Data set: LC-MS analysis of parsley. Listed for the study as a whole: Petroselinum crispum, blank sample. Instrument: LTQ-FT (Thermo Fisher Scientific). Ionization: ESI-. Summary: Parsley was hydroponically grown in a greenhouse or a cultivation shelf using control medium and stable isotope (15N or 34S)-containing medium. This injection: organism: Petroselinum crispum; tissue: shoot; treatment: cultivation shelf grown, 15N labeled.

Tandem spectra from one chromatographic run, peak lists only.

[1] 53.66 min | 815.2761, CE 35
**below 10%** 283.1885 / 344.1209 / 385.2232 / 489.2819 / 531.2192 / 550.2495 / 561.3492 / 573.3006 / 587.4473 / 592.4009 / 615.2805 / 633.2216 / 651.2215
**10-30%** 343.2173 / 508.2689 / 591.3454
**above 30% of base peak** 507.2275 / 549.2609

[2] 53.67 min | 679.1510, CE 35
**below 10%** 502.4185 / 503.3052 / 505.3536 / 555.2875 / 559.4611 / 585.2043 / 587.4687 / 617.4693 / 629.4625 / 643.5429
**10-30%** 602.3918 / 634.4132 / 660.2990
**above 30% of base peak** 603.4855 / 635.3336 / 646.3276 / 647.3144 / 661.3000

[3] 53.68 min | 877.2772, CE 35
**below 10%** 605.2808
**10-30%** 832.7662
**above 30% of base peak** 833.3970

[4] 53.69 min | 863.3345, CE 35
**below 10%** 317.2558 / 431.3023 / 575.3315 / 743.3267 / 818.9974 / 827.3818
**10-30%** 593.3598
**above 30% of base peak** 269.0681 / 545.2550 / 563.2645 / 803.4122 / 845.3417

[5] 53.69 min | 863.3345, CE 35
**below 10%** 257.1678 / 270.0360 / 317.2640 / 431.1754 / 594.4090 / 743.5357
**10-30%** 564.3606 / 593.3674 / 804.3598 / 846.4659
**above 30% of base peak** 269.0237 / 545.2189 / 546.2159 / 563.2450 / 803.3574 / 845.4113

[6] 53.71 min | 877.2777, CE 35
**10-30%** 832.7751
**above 30% of base peak** 833.3960

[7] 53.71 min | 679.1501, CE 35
**below 10%** 532.1442 / 573.3217 / 585.3713 / 586.6350 / 601.3894 / 602.3968 / 605.5172 / 634.2715 / 643.2323
**10-30%** 617.4370 / 619.0348 / 629.3380
**above 30% of base peak** 603.4677 / 635.3119 / 646.2695 / 647.3068 / 660.5108 / 661.3813

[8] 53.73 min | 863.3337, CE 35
**below 10%** 257.3074 / 270.1897 / 317.2974 / 575.4183 / 594.4388 / 743.4040
**10-30%** 564.3383 / 593.3186 / 804.4744 / 846.4024
**above 30% of base peak** 269.0419 / 545.2539 / 546.2656 / 563.2732 / 803.3532 / 845.3483

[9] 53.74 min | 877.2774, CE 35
**above 30% of base peak** 833.2928

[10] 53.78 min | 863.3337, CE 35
**below 10%** 257.1607 / 270.1168 / 311.2444 / 317.2406 / 431.2637 / 594.3596 / 743.3890 / 827.3831
**10-30%** 546.2888 / 564.2764 / 593.4040 / 804.3400 / 846.3634
**above 30% of base peak** 269.0580 / 545.2452 / 563.2498 / 803.3558 / 845.3554

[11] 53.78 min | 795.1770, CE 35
**below 10%** 475.5749 / 619.4041 / 620.9171 / 647.2137 / 650.8716 / 686.9964 / 705.2654 / 733.5165 / 764.4663
**10-30%** 651.6415 / 750.5701 / 777.4911
**above 30% of base peak** 751.2650

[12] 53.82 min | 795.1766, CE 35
**below 10%** 475.1776 / 517.4382 / 563.0925 / 601.3620 / 619.3481 / 650.8299 / 675.3557 / 692.8185 / 693.4762 / 694.3335 / 705.2350 / 733.2673 / 776.3105
**10-30%** 651.5012 / 750.6105 / 777.3652
**above 30% of base peak** 751.3185

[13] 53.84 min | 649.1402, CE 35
**below 10%** 317.1771 / 616.3046
**10-30%** 229.1058 / 255.2212 / 367.3859 / 469.1765 / 471.2271 / 473.4012 / 481.2440 / 499.3580 / 560.0923 / 561.0874 / 587.4547 / 603.0533
**above 30% of base peak** 605.4048 / 613.4927 / 617.4875 / 631.2139

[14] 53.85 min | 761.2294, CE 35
**below 10%** 269.0652
**above 30% of base peak** 587.2151 / 605.3130

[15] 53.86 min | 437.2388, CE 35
**below 10%** 161.0416
**above 30% of base peak** 305.2513

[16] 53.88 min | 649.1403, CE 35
**below 10%** 463.3737 / 467.5187 / 486.7193 / 613.5114 / 617.2829 / 630.1026
**10-30%** 228.8961 / 315.1923 / 481.4029 / 499.3574 / 561.0257 / 589.5184 / 606.1942 / 607.3326 / 616.2515
**above 30% of base peak** 473.4852 / 605.3711 / 631.3920

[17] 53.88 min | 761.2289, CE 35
**below 10%** 269.0494
**above 30% of base peak** 587.2526 / 605.2503

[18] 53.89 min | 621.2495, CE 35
**below 10%** 560.3610 / 585.3214
**10-30%** 561.3906 / 602.3113
**above 30% of base peak** 603.3366

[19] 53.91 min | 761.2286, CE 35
**below 10%** 269.0903
**above 30% of base peak** 587.2392 / 605.2234

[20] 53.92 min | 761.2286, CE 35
**below 10%** 269.1100
**10-30%** 606.2795
**above 30% of base peak** 587.3118 / 588.2752 / 605.2849

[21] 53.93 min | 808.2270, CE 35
**below 10%** 457.2905 / 517.4633 / 519.3447 / 603.3580 / 631.3533 / 632.5195 / 714.4376 / 727.2551 / 744.4803 / 760.4686 / 775.4345 / 789.4119 / 790.5259
**10-30%** 759.5110 / 761.6144 / 762.4384 / 763.2991
**above 30% of base peak** 764.3912

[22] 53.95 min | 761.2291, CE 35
**below 10%** 269.1099 / 270.2066 / 473.3014
**10-30%** 606.2369
**above 30% of base peak** 587.2756 / 588.2651 / 605.2439

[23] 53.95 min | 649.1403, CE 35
**10-30%** 285.2123 / 301.2731 / 314.2465 / 439.4683 / 533.3716 / 577.0515 / 587.4129 / 588.7073 / 589.9615 / 617.6836
**above 30% of base peak** 317.3477 / 380.9526 / 403.2851 / 473.4296 / 605.3146 / 606.5951 / 631.2407 / 632.0109

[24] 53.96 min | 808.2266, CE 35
**below 10%** 563.5865 / 587.1409 / 589.5427 / 590.5036 / 632.6729 / 659.0615 / 712.2579 / 727.5215 / 731.5031 / 759.3858 / 760.4789 / 776.3881 / 780.2208 / 790.2022
**10-30%** 775.2845 / 789.3367
**above 30% of base peak** 763.2183 / 764.3097

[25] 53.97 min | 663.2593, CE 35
**below 10%** 491.3223 / 538.9588 / 587.3856 / 601.3488 / 619.0201 / 633.2180
**10-30%** 523.2679 / 569.3951 / 613.2545 / 645.4070
**above 30% of base peak** 631.2899

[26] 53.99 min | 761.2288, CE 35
**below 10%** 269.1425
**10-30%** 606.2701
**above 30% of base peak** 587.3382 / 588.2670 / 605.2815

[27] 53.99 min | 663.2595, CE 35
**below 10%** 491.3508 / 539.2918 / 557.2375 / 587.3382 / 601.1790 / 612.7417 / 633.2875
**10-30%** 523.2079 / 569.4186 / 613.4033
**above 30% of base peak** 631.2646 / 645.3671

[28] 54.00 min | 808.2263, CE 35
**below 10%** 417.3156 / 602.6104 / 603.4805 / 613.4809 / 627.4237 / 632.4329 / 635.3740 / 643.7997 / 757.4995 / 760.5656 / 775.6151 / 776.6507 / 783.2064 / 790.4184
**10-30%** 759.3950 / 789.3817
**above 30% of base peak** 763.1854 / 764.1981

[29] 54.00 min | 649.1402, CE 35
**10-30%** 223.1317 / 362.2221 / 391.4098 / 470.7362 / 474.4272 / 492.7763 / 503.5627 / 510.5412 / 591.4808 / 606.0129
**above 30% of base peak** 317.2919 / 473.4262 / 605.4064 / 613.4846 / 617.2170 / 618.5007 / 631.6165 / 632.4761

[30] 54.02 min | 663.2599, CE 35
**below 10%** 457.3761 / 491.1798 / 539.2691 / 587.3307 / 601.3947 / 603.4080 / 633.3840
**10-30%** 523.2655 / 569.4260 / 613.2599 / 630.8088
**above 30% of base peak** 631.4240 / 645.3030

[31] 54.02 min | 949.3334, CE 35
**below 10%** 587.3157 / 605.3831 / 889.2870 / 931.2893
**above 30% of base peak** 905.3491

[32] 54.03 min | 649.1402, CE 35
**10-30%** 317.3270 / 327.2165 / 343.2288 / 491.2934 / 519.3208 / 545.1644 / 564.1545 / 571.3456 / 577.3301 / 589.3498
**above 30% of base peak** 362.2461 / 473.4141 / 481.3185 / 605.3929 / 606.5945 / 617.1917 / 631.4395 / 632.2986

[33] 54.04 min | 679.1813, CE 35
**below 10%** 399.3250 / 485.3494 / 528.3949 / 585.4150 / 634.7619
**10-30%** 501.5621 / 502.5726 / 561.5915 / 603.2860 / 617.7465 / 646.3345 / 648.5269 / 650.7125 / 660.2895
**above 30% of base peak** 503.4965 / 515.3441 / 635.4836 / 661.4620

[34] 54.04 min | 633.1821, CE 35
**below 10%** 269.1447 / 563.1848
**above 30% of base peak** 545.2617

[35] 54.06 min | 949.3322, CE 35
**below 10%** 587.3026 / 605.2437 / 889.2958 / 931.4714
**above 30% of base peak** 905.4297

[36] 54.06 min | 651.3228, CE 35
**below 10%** 457.4503 / 575.4724 / 589.4933 / 591.5067 / 607.4479
**10-30%** 633.4656
**above 30% of base peak** 475.3895

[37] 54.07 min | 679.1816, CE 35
**below 10%** 341.3152 / 381.3253 / 438.9802 / 602.2465 / 603.3611 / 618.3507 / 634.7802 / 642.4287 / 646.2858 / 660.3967
**10-30%** 501.5495 / 502.5817 / 585.3609 / 617.3675 / 647.2149
**above 30% of base peak** 503.4863 / 635.5943 / 661.5587

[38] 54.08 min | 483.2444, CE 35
**below 10%** 291.2861
**above 30% of base peak** 437.2357

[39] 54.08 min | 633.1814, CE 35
**below 10%** 269.0487 / 563.3035
**above 30% of base peak** 545.2329

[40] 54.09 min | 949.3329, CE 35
**below 10%** 587.2226 / 605.3174 / 889.3300 / 931.3745
**above 30% of base peak** 905.3403

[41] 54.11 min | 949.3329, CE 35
**below 10%** 587.2658 / 588.2497 / 605.2031 / 889.3680 / 906.4583 / 931.4272
**above 30% of base peak** 905.4075

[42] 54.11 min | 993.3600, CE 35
**above 30% of base peak** 949.3910

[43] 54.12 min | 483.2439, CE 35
**below 10%** 291.1870
**above 30% of base peak** 437.2299

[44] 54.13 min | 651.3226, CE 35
**below 10%** 457.3678 / 589.4176 / 591.4265
**10-30%** 607.2820 / 633.4662
**above 30% of base peak** 475.3713

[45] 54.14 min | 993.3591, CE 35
**above 30% of base peak** 949.3621

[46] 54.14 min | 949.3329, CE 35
**below 10%** 587.2205 / 605.2325 / 906.3116
**above 30% of base peak** 905.3876

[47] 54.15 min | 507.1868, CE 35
**below 10%** 150.9789 / 181.0321 / 195.0613 / 222.9963 / 255.1366 / 313.1561 / 344.3512 / 369.0252 / 463.2929
**10-30%** 155.1331 / 253.0063
**above 30% of base peak** 162.9925 / 199.0445 / 241.1689 / 283.0857 / 343.2526 / 461.1342 / 471.1121

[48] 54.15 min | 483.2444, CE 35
**below 10%** 291.2832
**above 30% of base peak** 437.2204

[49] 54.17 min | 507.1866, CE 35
**below 10%** 195.0648 / 213.0231 / 223.1443 / 237.1261 / 255.1606 / 369.0653 / 463.2057 / 488.2767 / 489.3571
**10-30%** 155.0284 / 253.1572 / 461.2410 / 471.0580
**above 30% of base peak** 163.0398 / 199.1188 / 241.1774 / 283.1277 / 343.2224

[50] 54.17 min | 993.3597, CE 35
**above 30% of base peak** 949.3867

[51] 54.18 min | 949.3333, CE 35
**below 10%** 587.2513 / 605.3670 / 889.4430 / 906.4583 / 931.5506
**above 30% of base peak** 905.4005

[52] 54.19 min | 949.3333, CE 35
**below 10%** 284.1632 / 299.1942 / 355.1349 / 397.2297 / 588.3369
**10-30%** 905.7625 / 907.4411
**above 30% of base peak** 433.3101 / 906.4134

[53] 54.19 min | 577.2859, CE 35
**below 10%** 203.1852 / 217.0798 / 367.3370 / 393.3467 / 399.6902 / 443.4958 / 453.4673 / 479.3045 / 498.9576 / 515.2643 / 517.2684 / 521.3754 / 534.0445 / 535.6852 / 549.2017
**10-30%** 533.1981 / 559.4720
**above 30% of base peak** 531.4080

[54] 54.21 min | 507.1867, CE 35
**below 10%** 179.1954 / 181.0890 / 213.2194 / 223.0723 / 255.1588 / 264.9988 / 369.2205 / 460.7343 / 489.1310
**10-30%** 155.0537 / 253.1037 / 461.3767 / 471.2337
**above 30% of base peak** 163.0839 / 199.1309 / 241.1476 / 283.1765 / 343.2062

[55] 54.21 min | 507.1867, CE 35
**below 10%** 242.1245 / 473.2319
**10-30%** 155.0407 / 164.0728 / 201.2050 / 241.1044 / 283.1139 / 284.1057 / 343.1558 / 345.1075 / 377.3467 / 463.2069
**above 30% of base peak** 162.9442 / 199.0504 / 200.0581 / 344.1736 / 465.1162 / 471.1774

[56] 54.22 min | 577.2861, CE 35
**below 10%** 355.3110 / 415.0244 / 417.2513 / 447.0810 / 454.3550 / 472.8932 / 493.3228 / 515.3018 / 535.4332 / 546.0303
**10-30%** 373.0450 / 413.1553 / 461.1448 / 517.4210 / 533.4828 / 545.2938 / 559.2194
**above 30% of base peak** 531.3364

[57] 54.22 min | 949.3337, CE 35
**below 10%** 284.0740 / 295.1119 / 299.1714 / 355.2118 / 397.2368 / 427.0657 / 457.0474 / 588.2614 / 905.4284 / 932.6708
**10-30%** 907.3919
**above 30% of base peak** 433.2936 / 906.4100

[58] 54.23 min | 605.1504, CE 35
**below 10%** 311.1786 / 443.1638 / 455.2028 / 587.2451
**above 30% of base peak** 269.0416 / 473.2958 / 545.2782 / 563.2386

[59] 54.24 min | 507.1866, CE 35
**below 10%** 241.0432
**10-30%** 164.0499 / 200.0794 / 201.1913 / 242.1631 / 283.1807 / 284.0983 / 285.1373 / 343.1929 / 345.1659 / 377.3600 / 463.1762 / 472.9456
**above 30% of base peak** 163.0349 / 199.0328 / 344.1943 / 465.2959 / 471.1676

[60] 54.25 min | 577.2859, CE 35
**below 10%** 247.0991 / 283.0760 / 297.2003 / 325.2271 / 347.2696 / 351.4256 / 377.0543 / 395.1841 / 445.3328 / 475.4311 / 481.3535 / 497.3194 / 556.9625
**10-30%** 373.1976 / 533.4027 / 535.3843
**above 30% of base peak** 531.4123 / 559.4304

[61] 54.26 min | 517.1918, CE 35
**below 10%** 208.9540 / 211.1953 / 255.1982 / 273.1680 / 289.1826 / 307.1426 / 328.1856 / 337.4105 / 355.3998 / 381.3356 / 457.2996 / 471.3436 / 472.5109 / 473.3540 / 481.4464 / 499.6525
**10-30%** 498.9274
**above 30% of base peak** 371.2196

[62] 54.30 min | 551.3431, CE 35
**below 10%** 243.1895 / 283.0892 / 341.1623 / 369.3094 / 371.3206 / 385.3112 / 405.3298 / 419.2518 / 445.2396 / 496.8381
**10-30%** 347.1919 / 387.3016 / 491.2230 / 532.9509
**above 30% of base peak** 505.3913 / 507.3409 / 531.2742 / 533.5599

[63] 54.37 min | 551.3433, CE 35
**below 10%** 227.2101 / 325.1923 / 357.1780 / 421.4571 / 536.3927
**10-30%** 254.9830 / 307.1334 / 387.1126 / 453.1895 / 463.2446 / 489.3846 / 515.2115 / 520.3502
**above 30% of base peak** 491.2066 / 505.4794 / 507.2516 / 529.4049 / 533.4509

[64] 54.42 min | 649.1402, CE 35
**below 10%** 361.0822 / 457.2336 / 505.1622 / 523.3694 / 553.8488 / 629.4443 / 630.2719
**10-30%** 425.2692 / 543.4130 / 561.4329 / 573.4047 / 587.2623 / 589.4642 / 612.9886 / 616.6815
**above 30% of base peak** 473.4805 / 605.2791 / 631.2932

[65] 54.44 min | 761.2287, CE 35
**below 10%** 527.2990 / 545.2123 / 563.2418
**10-30%** 269.1597 / 605.2333
**above 30% of base peak** 587.2503 / 701.3100 / 719.2576

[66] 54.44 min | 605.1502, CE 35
**below 10%** 311.1458 / 443.1821 / 455.2376 / 561.4333 / 587.3892
**above 30% of base peak** 269.0671 / 473.2266 / 545.2958 / 563.2591

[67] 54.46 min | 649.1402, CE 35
**below 10%** 255.0593 / 285.0013 / 439.0413 / 457.4118 / 523.0936 / 543.4570 / 571.5198 / 572.9269 / 588.2473 / 613.5734 / 630.2876 / 640.0067
**10-30%** 587.3005 / 589.4160 / 605.0242 / 617.4963
**above 30% of base peak** 473.4366 / 631.2923

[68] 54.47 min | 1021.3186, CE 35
**10-30%** 406.3909 / 485.3268 / 610.2558 / 701.3075 / 703.5219 / 792.3359 / 823.4965 / 875.4928 / 901.8331 / 905.3693 / 976.8124 / 988.8682
**above 30% of base peak** 563.6028 / 623.4266 / 694.6852 / 894.5773 / 1002.8970 / 1003.7117

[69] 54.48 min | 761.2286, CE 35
**below 10%** 527.2520 / 545.2197 / 563.3914
**10-30%** 269.0763 / 605.2897
**above 30% of base peak** 587.2177 / 701.3183 / 719.2847

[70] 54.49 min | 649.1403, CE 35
**below 10%** 285.1583 / 359.1112 / 403.1696 / 452.4859 / 545.4560 / 569.7336 / 572.2210 / 577.4768 / 587.3832 / 588.2778 / 589.5236 / 605.2621 / 616.4374 / 617.5538 / 621.2511
**above 30% of base peak** 473.4688 / 631.3281

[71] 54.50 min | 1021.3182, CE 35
**10-30%** 415.2567 / 873.7416 / 936.3726 / 959.3174
**above 30% of base peak** 339.3083 / 549.2001 / 603.4490 / 769.9107 / 807.2162 / 827.3817 / 863.2758 / 874.7667 / 887.3055 / 961.4746 / 976.0952 / 977.2280 / 1002.4209 / 1003.5603

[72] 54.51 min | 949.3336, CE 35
**below 10%** 299.1299 / 355.1436 / 397.3656 / 587.2400 / 588.4422 / 905.4537 / 920.6275 / 932.8230 / 933.5078
**10-30%** 433.2871
**above 30% of base peak** 906.3785 / 907.3776

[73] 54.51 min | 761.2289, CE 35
**below 10%** 527.2358 / 545.2482 / 563.3495 / 717.4432 / 743.3394
**10-30%** 269.1043 / 605.3294
**above 30% of base peak** 587.3429 / 701.3909 / 719.3654

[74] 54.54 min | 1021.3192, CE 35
**10-30%** 661.2949 / 859.3234 / 900.3909 / 977.5688 / 984.8947 / 1007.0842
**above 30% of base peak** 304.0493 / 485.3600 / 565.2438 / 581.5629 / 587.3981 / 617.4830 / 845.0144 / 847.6929 / 857.5431 / 930.4135 / 975.4397 / 1003.4238
